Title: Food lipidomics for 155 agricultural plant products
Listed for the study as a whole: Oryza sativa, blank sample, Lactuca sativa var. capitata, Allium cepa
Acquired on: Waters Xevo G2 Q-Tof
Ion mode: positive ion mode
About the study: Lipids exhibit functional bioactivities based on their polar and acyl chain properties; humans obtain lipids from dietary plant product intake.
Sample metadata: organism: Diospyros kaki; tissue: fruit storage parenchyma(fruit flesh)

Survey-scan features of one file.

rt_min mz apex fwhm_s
7.92 891.687 5.9e2 6
7.92 944.783 2.6e2 6
7.92 603.474 2.3e2 4
7.93 926.825 2.8e2 4
7.94 279.158 5.1e2 2
7.94 807.734 2.8e2 4
7.94 810.767 2.6e2 4
7.95 183.152 5.1e2 3
7.95 832.735 4.8e2 3
7.95 940.767 3.2e2 3
7.96 876.716 4.2e2 4
7.96 941.795 2.5e2 2
7.96 171.152 6.8e2 8
7.96 125.108 6.6e2 2
7.96 183.149 5.0e2 4
7.96 865.674 3.4e2 1
7.96 835.743 2.4e2 5
7.96 1012.871 2.4e2 3
7.97 901.721 8.0e2 6
7.97 137.109 3.1e2 2
7.97 939.850 4.9e2 3
7.97 219.177 3.1e2 4
7.97 782.737 2.4e2 3
7.98 940.822 5.1e2 5
7.98 111.095 3.3e2 2
7.98 902.747 2.6e2 3
7.98 795.724 8.0e2 4
7.98 873.765 6.0e2 2
7.98 338.341 5.5e2 2
7.98 966.828 5.3e2 3
7.98 832.716 2.8e2 4
7.99 169.128 6.1e2 3
7.99 1026.880 3.4e2 2
7.99 910.803 2.8e2 2
7.99 967.805 4.7e2 2
7.99 804.640 3.7e2 3
7.99 167.036 3.7e2 2
7.99 917.685 3.5e2 2
7.99 806.634 2.3e2 4
8.00 536.438 7.0e2 2
8.00 169.138 6.4e2 5
8.00 151.124 4.6e2 6
8.00 936.800 2.3e2 3
8.00 142.123 3.1e2 2
8.00 824.773 2.7e2 3
8.00 823.774 2.3e2 4
8.01 863.792 4.8e2 2
8.01 1013.882 2.4e2 2
8.01 966.816 5.8e2 1
8.01 139.124 5.4e2 5
8.01 902.730 5.1e2 5
8.01 858.773 3.3e2 2
8.02 924.809 7.5e2 4
8.02 805.637 6.0e2 2
8.02 761.601 4.4e2 2
8.02 890.782 3.5e2 4
8.02 913.803 2.5e2 3
8.02 803.617 2.3e2 2
8.02 836.776 5.8e2 2
8.02 806.659 3.4e2 3
8.02 936.827 2.9e2 1
8.02 778.651 3.3e2 3
8.02 207.160 3.2e2 4
8.03 188.955 7.0e2 4
8.03 795.732 4.8e2 2
8.03 825.691 4.3e2 3
8.03 899.777 6.1e2 2
8.03 125.111 5.0e2 1
8.03 782.749 3.3e2 2
8.03 777.631 3.0e2 3
8.03 199.171 2.9e2 3
8.03 428.386 2.3e2 2
8.04 861.757 7.9e2 4
8.04 806.633 4.6e2 3
8.04 155.120 4.1e2 4
8.04 427.372 4.0e2 4
8.04 835.749 3.2e2 3
8.04 938.850 2.9e2 2
8.05 863.781 4.4e2 1
8.05 111.090 3.1e2 2
8.05 859.756 5.8e2 5
8.05 125.106 4.4e2 3
8.05 1128.328 4.3e2 2
8.06 783.708 6.4e2 3
8.06 338.344 3.8e2 6
8.06 537.445 2.9e2 1
8.06 1131.274 2.7e2 3
8.06 823.741 2.7e2 2
8.06 1131.333 2.7e2 2
8.06 787.686 2.6e2 1
8.06 863.701 6.6e2 1
8.06 851.703 5.6e2 6
8.06 183.152 5.2e2 5
8.06 900.789 4.0e2 2
8.06 807.656 2.8e2 2
8.07 188.962 5.2e2 2
8.07 822.750 4.5e2 3
8.07 962.827 4.3e2 4
8.07 301.222 3.0e2 1
8.07 924.825 3.0e2 4
